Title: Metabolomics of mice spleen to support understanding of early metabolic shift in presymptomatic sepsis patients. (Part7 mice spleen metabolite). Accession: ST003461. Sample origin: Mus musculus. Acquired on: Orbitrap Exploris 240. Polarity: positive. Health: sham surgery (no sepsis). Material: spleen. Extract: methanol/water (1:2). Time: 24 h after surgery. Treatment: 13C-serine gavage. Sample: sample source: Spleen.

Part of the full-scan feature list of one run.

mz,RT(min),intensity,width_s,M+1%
143.118,5.56,3.1e5,3,-
566.654,5.57,2.1e6,3,99
550.163,5.57,2.1e6,2,32
131.049,5.57,2.0e6,3,-
421.256,5.57,1.5e6,3,-
266.011,5.57,1.4e6,3,11
385.085,5.57,1.3e6,3,-
373.208,5.57,1.1e6,3,25
103.054,5.57,1.0e6,3,-
353.216,5.57,6.5e5,3,-
714.235,5.57,5.7e5,4,-
405.228,5.57,4.7e5,3,-
549.155,5.57,4.5e5,3,-
634.336,5.57,4.0e5,3,-
107.049,5.57,3.9e5,3,-
571.326,5.57,3.7e5,5,-
167.083,5.57,3.1e5,3,-
849.011,5.57,2.8e5,3,-
350.184,5.58,2.6e6,3,36
349.167,5.58,2.4e6,3,35
390.214,5.58,2.2e6,3,-
406.680,5.58,1.8e6,3,42
247.111,5.58,1.6e6,18,10
699.362,5.58,1.4e6,3,45
246.145,5.58,1.3e6,5,12
485.308,5.58,8.1e5,3,-
534.314,5.58,3.5e5,3,58
351.203,5.58,3.2e5,3,-
304.187,5.58,3.0e5,3,-
969.306,5.59,2.9e6,3,12
969.056,5.59,2.4e6,3,88
373.256,5.59,2.4e6,3,-
969.808,5.59,1.6e6,3,-
150.058,5.59,1.5e6,3,-
271.109,5.59,1.4e6,3,-
968.805,5.59,1.3e6,3,-
545.810,5.59,1.2e6,3,69
361.208,5.59,6.3e5,3,-
522.648,5.59,6.0e5,3,110
72.081,5.59,5.5e5,3,-
304.150,5.59,5.3e5,3,-
639.383,5.59,5.2e5,3,-
551.336,5.59,4.1e5,3,-
779.843,5.59,3.2e5,4,-
464.250,5.59,3.2e5,4,-
778.449,5.59,2.7e5,3,-
775.246,5.60,2.9e6,3,59
393.733,5.60,1.6e6,3,44
473.308,5.60,1.2e6,3,27
424.230,5.60,1.2e6,3,39
646.374,5.60,6.2e5,3,96
417.246,5.60,5.2e5,3,-
320.195,5.60,5.0e5,3,-
786.429,5.60,5.0e5,3,-
452.740,5.60,4.8e5,3,67
542.330,5.60,4.8e5,3,-
393.249,5.60,4.4e5,3,26
390.740,5.60,4.3e5,3,-
646.206,5.60,4.3e5,2,157
778.250,5.60,3.9e5,3,-
364.209,5.60,3.6e5,3,-
780.243,5.60,3.6e5,3,-
780.041,5.60,3.4e5,5,-
778.651,5.60,3.2e5,3,-
786.631,5.60,2.8e5,3,-
974.551,5.60,2.7e5,3,-
213.160,5.61,1.6e6,3,-
310.174,5.61,9.4e5,3,-
421.764,5.61,7.0e5,4,-
562.316,5.61,4.2e5,3,91
459.274,5.61,4.0e5,3,-
525.280,5.61,3.8e5,3,-
527.283,5.61,2.7e5,3,-
282.142,5.62,1.1e6,3,-
242.150,5.62,6.7e5,3,-
801.051,5.62,6.4e5,3,-
318.166,5.62,6.4e5,4,-
86.096,5.62,5.3e5,7,-
801.452,5.62,5.2e5,3,-
406.201,5.62,5.2e5,3,-
801.652,5.62,4.1e5,4,-
382.163,5.62,4.0e5,3,-
559.760,5.62,3.6e5,3,-
630.010,5.62,2.8e5,3,185
283.129,5.64,2.1e6,3,-
496.256,5.64,2.0e6,3,50
485.359,5.64,1.9e6,3,26
132.102,5.64,1.5e6,6,-
384.685,5.64,1.4e6,3,35
801.251,5.64,9.2e5,3,-
157.133,5.64,8.9e5,3,-
671.135,5.64,8.2e5,3,53
225.121,5.64,8.0e5,3,-
522.291,5.64,7.5e5,3,79
316.212,5.64,6.4e5,3,-
321.099,5.64,4.3e5,3,-
670.885,5.64,4.1e5,4,117
312.153,5.64,3.9e5,3,-
685.390,5.64,3.2e5,3,51
185.128,5.64,3.1e5,7,-
305.111,5.64,3.0e5,3,-
800.850,5.64,3.0e5,3,74
685.641,5.64,2.9e5,3,-
785.647,5.65,2.6e6,3,-
275.100,5.65,2.5e6,3,12
785.446,5.65,2.3e6,3,-
785.848,5.65,1.9e6,3,-
320.182,5.65,1.7e6,3,16
136.076,5.65,1.6e6,3,-
399.266,5.65,1.3e6,3,36
786.048,5.65,1.2e6,3,-
290.171,5.65,1.1e6,3,-
785.246,5.65,9.3e5,3,63
342.164,5.65,7.6e5,3,-
475.288,5.65,6.4e5,3,-
504.296,5.65,6.1e5,3,-
442.199,5.65,5.8e5,3,-
347.177,5.65,5.3e5,3,30
236.092,5.65,5.2e5,3,-
688.894,5.65,4.8e5,3,47
654.874,5.65,4.2e5,3,-
654.707,5.65,3.8e5,3,70
334.197,5.65,3.7e5,3,-
390.177,5.65,3.2e5,3,-
542.837,5.66,1.5e6,3,61
415.279,5.66,1.5e6,3,46
362.227,5.66,4.0e5,3,55
688.644,5.66,3.1e5,3,114
317.111,5.66,2.9e5,3,-
331.234,5.67,1.8e6,3,-
306.179,5.67,1.4e6,3,32
319.140,5.67,1.3e6,3,-
324.192,5.67,1.2e6,3,-
692.043,5.67,1.2e6,3,123
89.060,5.67,9.7e5,4,-
611.351,5.67,9.2e5,3,35
303.132,5.67,6.2e5,3,-
379.209,5.67,5.6e5,3,-
345.213,5.67,5.5e5,4,-
474.304,5.67,4.6e5,3,-
547.309,5.67,3.8e5,3,-
472.780,5.67,3.1e5,2,69
401.287,5.68,2.4e6,3,21
536.804,5.68,1.5e6,4,59
382.245,5.68,9.3e5,3,18
133.086,5.68,7.3e5,4,-
317.210,5.68,7.1e5,3,35
398.142,5.68,6.5e5,3,-
217.105,5.68,6.4e5,3,-
274.176,5.68,6.2e5,3,-
449.790,5.68,5.2e5,3,-
513.339,5.68,5.0e5,3,-
475.311,5.68,4.6e5,3,-
346.197,5.68,4.3e5,3,-
608.315,5.68,3.8e5,3,86
343.198,5.68,3.6e5,7,-
182.081,5.68,3.5e5,3,-
317.182,5.68,3.4e5,4,-
177.112,5.68,3.3e5,3,-
358.205,5.68,3.2e5,3,60
516.314,5.68,2.9e5,3,-
947.298,5.69,2.8e6,3,80
947.549,5.69,2.7e6,3,11
241.116,5.69,2.7e6,3,12
758.641,5.69,2.6e6,3,-
292.133,5.69,1.9e6,3,-
947.047,5.69,1.3e6,3,94
401.240,5.69,1.2e6,3,-
201.123,5.69,1.1e6,3,-
173.128,5.69,1.1e6,3,-
496.628,5.69,9.7e5,3,83
663.897,5.69,8.3e5,3,68
346.137,5.69,7.8e5,3,-
296.653,5.69,7.8e5,3,-
189.123,5.69,7.7e5,3,-
357.213,5.69,6.8e5,4,-
222.144,5.69,6.7e5,3,-
442.933,5.69,6.4e5,3,64
744.439,5.69,5.3e5,3,80
444.295,5.69,5.3e5,3,-
592.300,5.69,4.0e5,3,-
769.024,5.69,3.8e5,3,-
143.118,5.69,3.2e5,3,-
319.059,5.69,3.2e5,3,-
423.221,5.69,2.8e5,3,-
762.436,5.69,2.8e5,4,-
757.839,5.70,2.4e6,3,57
331.198,5.70,5.9e5,3,-
345.250,5.70,5.6e5,3,-
351.166,5.70,5.3e5,3,-
631.868,5.70,4.1e5,4,97
768.824,5.70,3.4e5,3,-
631.701,5.70,3.3e5,4,143
414.234,5.70,3.0e5,4,-
320.716,5.70,2.8e5,3,-
478.807,5.71,8.3e5,3,55
457.775,5.71,4.6e5,5,44
428.286,5.71,4.2e5,3,-
171.113,5.71,3.9e5,5,-
608.970,5.71,3.6e5,3,96
305.134,5.71,3.2e5,3,-
468.245,5.71,3.0e5,4,-
233.150,5.72,2.6e6,3,11
318.202,5.72,6.9e5,3,-
515.283,5.72,6.2e5,3,27
610.283,5.72,4.5e5,3,28
305.171,5.72,3.5e5,3,-
565.260,5.72,3.1e5,3,-
778.049,5.72,3.1e5,3,-
225.121,5.73,2.1e6,3,-
960.049,5.73,2.0e6,3,-
768.240,5.73,1.9e6,3,-
229.118,5.73,1.7e6,3,-
268.127,5.73,1.7e6,3,-
959.798,5.73,1.6e6,3,92
405.271,5.73,1.5e6,3,-
104.071,5.73,1.5e6,3,-
317.161,5.73,1.3e6,3,-
768.642,5.73,1.0e6,3,-
406.274,5.73,1.0e6,3,35
767.839,5.73,8.5e5,3,51
778.450,5.73,8.2e5,3,-
562.315,5.73,8.1e5,4,62
783.645,5.73,7.4e5,4,-
899.012,5.73,6.9e5,2,73
783.844,5.73,6.5e5,4,-
784.045,5.73,6.3e5,4,-
430.303,5.73,6.2e5,3,-
778.249,5.73,5.3e5,4,-
352.198,5.73,5.1e5,3,-
778.652,5.73,5.0e5,4,-
783.444,5.73,4.2e5,3,62
475.746,5.73,3.1e5,3,-
778.855,5.73,3.0e5,3,-
423.740,5.73,2.8e5,3,-
768.040,5.75,1.8e6,3,-
768.441,5.75,1.6e6,3,-
384.772,5.75,1.5e6,3,49
959.547,5.75,1.1e6,3,74
373.281,5.75,8.1e5,4,17
228.134,5.75,7.3e5,3,-
308.158,5.75,6.3e5,3,-
652.709,5.75,6.1e5,4,131
654.028,5.75,5.4e5,3,127
212.092,5.75,5.2e5,3,-
256.850,5.75,4.5e5,2,-
456.761,5.75,4.2e5,4,60
187.108,5.75,3.9e5,3,-
346.197,5.75,3.7e5,3,-
784.245,5.75,3.4e5,3,-
895.020,5.75,3.4e5,3,-
630.350,5.75,3.1e5,3,118
200.139,5.75,2.6e5,3,-
799.659,5.76,2.6e6,3,11
596.681,5.76,2.6e6,3,96
800.060,5.76,2.5e6,3,-
582.300,5.76,2.4e6,3,32
606.991,5.76,1.4e6,3,-
65.559,5.76,1.2e6,2,-
799.459,5.76,1.2e6,3,-
800.461,5.76,1.2e6,3,-
614.654,5.76,8.2e5,3,81
425.222,5.76,6.0e5,3,50
666.718,5.76,5.4e5,3,-
65.596,5.76,5.0e5,3,-
456.293,5.76,5.0e5,4,-
666.550,5.76,4.3e5,3,112
602.004,5.76,4.3e5,3,73
291.653,5.76,4.3e5,2,-
416.287,5.76,4.2e5,4,-
485.236,5.76,4.1e5,3,-
316.187,5.76,3.6e5,9,-
910.488,5.76,3.5e5,3,78
804.456,5.76,3.3e5,3,-
810.444,5.76,2.8e5,3,-
589.627,5.76,2.7e5,3,-
162.076,5.77,1.4e6,3,-
800.260,5.77,1.4e6,3,-
275.124,5.77,1.2e6,3,-
469.793,5.77,7.1e5,3,53
233.095,5.77,3.8e5,3,-
788.248,5.77,3.6e5,3,-
494.264,5.77,3.6e5,3,56
297.106,5.77,3.0e5,3,-
788.450,5.77,2.8e5,3,-
304.187,5.77,2.8e5,3,-
412.219,5.78,1.3e6,3,-
283.127,5.78,1.2e6,3,-
360.213,5.78,9.9e5,3,-
359.229,5.78,6.4e5,3,-
292.129,5.78,6.3e5,3,-
301.116,5.78,4.3e5,9,-
571.315,5.78,3.4e5,5,-
504.281,5.78,2.9e5,4,-
458.257,5.78,2.7e5,3,-
282.142,5.79,2.3e6,4,11
373.208,5.79,1.9e6,3,-
242.100,5.79,1.3e6,3,-
288.192,5.79,1.1e6,5,17
290.171,5.79,5.8e5,3,-
395.190,5.79,5.1e5,3,-
375.260,5.79,3.6e5,3,-
358.172,5.79,3.1e5,3,-
213.160,5.79,2.9e5,7,-
202.107,5.79,2.9e5,3,-
259.105,5.80,2.5e6,3,-
473.239,5.80,2.3e6,3,-
404.229,5.80,2.3e6,3,24
643.341,5.80,9.2e5,3,-
530.294,5.80,5.4e5,3,-
482.764,5.80,5.4e5,3,54
352.187,5.80,4.6e5,3,-
269.160,5.80,4.2e5,5,-
312.130,5.80,4.2e5,3,-
644.355,5.80,3.7e5,3,-
427.219,5.80,2.9e5,3,-
197.128,5.80,2.9e5,3,-
275.079,5.80,2.8e5,3,-
333.156,5.81,1.1e6,3,-
460.751,5.81,9.5e5,3,56
464.275,5.81,9.2e5,3,-
384.115,5.81,9.0e5,3,-
379.197,5.81,8.4e5,3,-
104.053,5.81,7.0e5,3,-
388.219,5.81,6.2e5,3,-
555.326,5.81,4.7e5,3,76
373.256,5.81,4.0e5,3,-
593.329,5.81,3.9e5,5,-
420.235,5.81,3.7e5,3,-
297.168,5.81,3.3e5,3,-
383.229,5.81,2.9e5,16,-
400.198,5.82,2.5e6,5,20
136.076,5.82,2.2e6,3,-
218.079,5.82,1.2e6,3,-
137.060,5.82,1.2e6,3,-
464.025,5.82,1.1e6,3,-
927.043,5.82,1.1e6,3,94
636.338,5.82,6.3e5,3,87
331.198,5.82,5.3e5,3,-
625.692,5.82,5.1e5,3,95
147.044,5.82,4.5e5,3,-
415.224,5.82,3.1e5,3,-
147.076,5.82,3.1e5,3,-
271.109,5.82,3.0e5,3,-
206.139,5.82,2.9e5,4,-
297.145,5.83,2.3e6,3,-
782.252,5.83,2.1e6,3,10
782.453,5.83,2.0e6,3,-
782.653,5.83,1.5e6,3,-
404.193,5.83,1.4e6,3,20
782.052,5.83,1.1e6,3,44
414.253,5.83,9.4e5,4,44
211.105,5.83,7.4e5,3,-
782.854,5.83,7.2e5,3,-
460.277,5.83,6.6e5,2,-
758.443,5.83,4.9e5,3,-
666.117,5.83,4.7e5,3,41
460.027,5.83,4.6e5,2,-
221.170,5.83,4.4e5,3,-
409.244,5.83,4.3e5,3,-
666.365,5.83,4.1e5,3,-
631.007,5.83,3.7e5,3,-
705.392,5.83,3.1e5,3,167
405.751,5.83,3.0e5,4,-
143.118,5.84,1.7e6,3,-
468.275,5.84,8.7e5,4,60
919.045,5.84,6.4e5,3,100
398.228,5.84,6.2e5,2,-
384.716,5.84,6.0e5,5,40
342.156,5.84,5.2e5,3,-
431.218,5.84,4.8e5,4,-
171.113,5.84,4.4e5,5,-
345.213,5.84,3.2e5,3,-
425.239,5.86,2.1e6,3,-
245.090,5.86,1.2e6,3,-
104.071,5.86,1.1e6,3,-
391.255,5.86,9.4e5,3,-
300.155,5.86,6.5e5,3,-
595.343,5.86,6.4e5,2,-
308.158,5.86,5.0e5,5,-
526.964,5.86,4.1e5,3,-
217.118,5.86,3.9e5,3,-
413.238,5.86,3.5e5,5,-
494.277,5.86,3.5e5,3,-
887.179,5.86,3.4e5,3,-
853.495,5.86,3.2e5,3,-
423.235,5.86,2.9e5,3,-
185.128,5.87,2.4e6,3,9
661.321,5.87,2.0e6,3,-
274.176,5.87,1.5e6,3,-
303.064,5.87,9.8e5,3,-
204.136,5.87,9.4e5,3,-
401.287,5.87,8.7e5,3,-
320.164,5.87,8.5e5,3,-
241.095,5.87,7.5e5,3,-
459.190,5.87,6.6e5,3,-
373.244,5.87,5.7e5,3,-
344.182,5.87,3.3e5,6,-
372.208,5.87,2.7e5,3,-
642.043,5.88,2.5e6,4,103
